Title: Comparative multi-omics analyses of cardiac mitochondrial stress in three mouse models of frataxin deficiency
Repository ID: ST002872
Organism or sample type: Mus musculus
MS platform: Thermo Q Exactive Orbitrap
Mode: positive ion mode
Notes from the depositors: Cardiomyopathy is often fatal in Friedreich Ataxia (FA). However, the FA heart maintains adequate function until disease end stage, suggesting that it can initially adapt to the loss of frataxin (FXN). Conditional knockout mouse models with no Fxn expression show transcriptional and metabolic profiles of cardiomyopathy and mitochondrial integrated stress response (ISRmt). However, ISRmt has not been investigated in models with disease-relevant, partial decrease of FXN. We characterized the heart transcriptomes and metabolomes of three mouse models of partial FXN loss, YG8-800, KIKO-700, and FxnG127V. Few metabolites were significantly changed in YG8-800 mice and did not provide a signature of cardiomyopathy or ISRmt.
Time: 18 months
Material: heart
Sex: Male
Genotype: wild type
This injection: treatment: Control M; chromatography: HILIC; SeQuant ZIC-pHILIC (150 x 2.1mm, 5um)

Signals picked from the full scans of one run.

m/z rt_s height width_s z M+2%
130.055 688 2.2e5 14 - -
345.106 688 1.1e5 11 - -
154.052 688 1.0e5 6 - -
85.028 688 9.2e4 13 - -
245.074 688 8.6e4 8 - -
275.171 688 8.0e4 11 - -
148.499 688 7.6e4 11 - -
345.096 688 7.4e4 11 - -
334.064 688 7.2e4 14 - -
455.150 688 7.2e4 7 - -
688.114 688 7.1e4 13 - -
248.170 688 7.0e4 86 - -
152.038 688 7.0e4 12 - -
252.083 688 7.0e4 14 - -
207.078 688 5.9e4 10 - -
686.202 688 4.2e4 14 - -
213.094 688 4.1e4 14 - -
148.080 690 3.6e5 63 - -
130.045 690 2.6e5 12 - -
233.150 690 2.2e5 13 - -
335.064 690 2.1e5 13 - -
268.060 690 1.8e5 17 - -
158.081 690 1.1e5 19 - -
318.085 690 1.1e5 12 - -
292.083 690 1.1e5 8 - -
613.178 690 7.6e4 11 - -
130.123 690 5.7e4 31 - -
187.019 690 5.5e4 8 - -
234.145 690 5.5e4 6 - -
288.082 690 4.6e4 7 - -
131.034 691 3.2e5 13 - -
172.061 691 2.0e5 14 - -
282.118 691 1.5e5 12 - -
86.096 691 1.5e5 416 - -
317.095 691 1.4e5 13 - -
466.125 691 1.4e5 12 - -
139.123 691 1.1e5 377 - -
230.051 691 8.3e4 13 - -
80.049 691 7.2e4 126 - -
186.185 691 6.9e4 28 - -
180.066 691 6.8e4 7 - -
164.143 691 6.7e4 34 - -
149.023 691 6.3e4 17 - -
594.400 691 5.3e4 16 - -
170.042 692 4.3e5 12 - -
131.047 692 1.4e5 11 - -
529.174 692 1.3e5 10 - -
355.042 692 1.2e5 11 - -
230.140 692 1.1e5 127 - -
339.078 692 1.1e5 8 - -
502.096 692 9.8e4 8 - -
186.053 692 8.4e4 13 - -
120.056 692 8.3e4 372 - -
98.060 692 7.4e4 118 - -
226.038 692 6.5e4 12 - -
172.170 692 5.8e4 52 - -
392.034 692 5.7e4 27 - -
294.130 692 5.6e4 8 - -
151.061 692 5.6e4 11 - -
319.072 692 5.3e4 8 - -
144.139 692 5.2e4 26 - -
138.091 692 5.2e4 8 - -
259.191 692 5.1e4 17 - -
307.097 692 4.8e4 10 - -
165.102 692 4.6e4 10 - -
140.035 692 3.0e4 5 - -
480.114 693 4.1e5 13 1 -
124.087 693 3.4e5 382 - -
425.044 693 2.7e5 27 - -
637.233 693 2.1e5 19 1 -
103.087 693 1.6e5 377 - -
339.065 693 1.6e5 10 - -
332.095 693 1.5e5 8 - -
359.148 693 1.4e5 17 - -
168.032 693 1.3e5 11 - -
206.114 693 1.0e5 13 - -
304.100 693 9.6e4 8 - -
110.071 693 9.4e4 18 - -
464.136 693 9.4e4 12 - -
175.119 693 9.2e4 33 - -
154.053 693 9.2e4 8 - -
208.064 693 8.6e4 7 - -
117.102 693 8.3e4 30 - -
131.118 693 8.3e4 364 - -
114.062 693 8.0e4 36 - -
319.080 693 7.8e4 12 - -
89.115 693 6.9e4 366 - -
159.157 693 6.8e4 160 - -
488.107 693 6.7e4 10 - -
473.075 693 5.9e4 6 - -
118.065 693 5.5e4 96 - -
164.067 693 4.9e4 26 - -
273.066 693 3.1e4 12 - -
180.087 694 1.4e5 22 - -
206.048 694 1.0e5 13 - -
195.032 694 9.5e4 29 - -
157.134 694 8.2e4 19 - -
140.082 694 7.8e4 378 - -
156.138 694 7.6e4 381 - -
119.060 694 7.6e4 29 - -
276.155 694 5.7e4 16 - -
122.085 694 5.0e4 37 - -
128.082 694 4.8e4 383 - -
153.102 694 4.8e4 10 - -
154.005 694 4.4e4 13 - -
178.123 694 4.1e4 10 - -
274.103 696 2.3e5 13 - -
790.105 696 1.8e5 13 1 -
401.123 696 1.3e5 10 - -
332.039 696 1.3e5 10 - -
229.228 696 1.0e5 36 - -
294.087 696 1.0e5 16 - -
136.022 696 9.5e4 378 - -
361.059 696 8.9e4 10 - -
139.018 696 8.3e4 61 - -
652.230 696 8.2e4 11 - -
296.085 696 7.7e4 11 - -
296.051 696 7.6e4 11 - -
185.092 696 6.7e4 11 - -
414.161 696 6.7e4 6 - -
100.039 696 6.3e4 360 - -
169.986 696 6.1e4 21 - -
127.061 696 6.0e4 18 - -
156.102 696 5.7e4 68 - -
145.134 696 4.7e4 356 - -
261.156 697 2.4e5 15 - -
285.119 697 2.3e5 20 - -
274.069 697 2.0e5 13 - -
227.061 697 1.1e5 89 - -
169.080 697 9.3e4 375 - -
172.116 697 7.2e4 271 - -
269.107 697 7.1e4 309 - -
111.092 697 6.5e4 17 - -
420.332 697 5.9e4 59 - -
174.076 697 5.7e4 26 - -
239.128 697 5.5e4 356 - -
215.158 697 5.4e4 20 - -
436.143 697 4.7e4 11 - -
253.080 697 4.5e4 6 - -
610.185 697 4.3e4 93 - -
271.104 698 2.0e5 18 - -
319.120 698 1.9e5 21 2 -
274.213 698 4.9e4 16 - -
201.124 698 4.8e4 68 - -
199.108 698 4.6e4 272 - -
442.186 699 1.4e5 14 - -
466.099 699 1.0e5 5 - -
665.099 699 1.0e5 11 1 -
212.085 699 3.6e4 11 - -
113.035 699 3.5e4 360 - -
319.045 701 2.4e5 7 - -
303.067 701 1.3e5 7 - -
288.119 701 1.0e5 15 - -
337.561 701 8.2e4 10 - -
328.125 701 5.8e4 25 - -
533.079 701 4.9e4 11 - -
133.105 701 4.5e4 20 - -
341.027 701 4.3e4 6 - -
347.229 702 3.6e5 15 1 -
276.051 702 1.1e5 14 - -
134.039 702 8.4e4 11 - -
452.082 702 5.8e4 9 - -
421.112 702 5.5e4 9 - -
149.023 702 5.2e4 351 - -
147.083 702 4.6e4 23 - -
117.038 702 4.5e4 9 - -
431.073 702 4.4e4 9 - -
309.058 702 4.2e4 11 - -
289.151 702 3.1e4 6 - -
291.069 703 7.3e4 14 - -
316.079 703 5.6e4 11 - -
281.098 703 5.6e4 9 - -
284.080 703 4.2e4 8 - -
106.086 703 3.6e4 27 - -
157.061 704 3.9e5 13 - -
115.050 704 6.7e4 62 - -
114.070 704 6.1e4 34 - -
216.035 704 5.5e4 15 - -
122.086 704 4.5e4 33 - -
147.084 704 3.9e4 21 - -
151.050 704 3.9e4 21 - -
479.076 704 3.5e4 6 - -
105.042 705 2.3e5 53 - -
267.082 705 9.7e4 9 - -
330.553 705 7.3e4 7 - -
273.119 705 7.1e4 13 - -
135.042 705 5.7e4 10 - -
245.060 705 4.1e4 12 - -
273.039 705 4.0e4 11 - -
259.051 705 3.8e4 11 - -
163.116 705 3.7e4 23 - -
263.160 705 3.2e4 14 - -
74.024 707 2.4e5 13 - -
424.077 707 6.0e4 10 - -
289.064 707 5.2e4 8 - -
249.108 707 4.9e4 9 - -
322.070 707 4.5e4 18 - -
288.083 707 3.1e4 20 - -
527.159 708 3.7e5 15 1 -
298.101 708 3.7e5 10 1 -
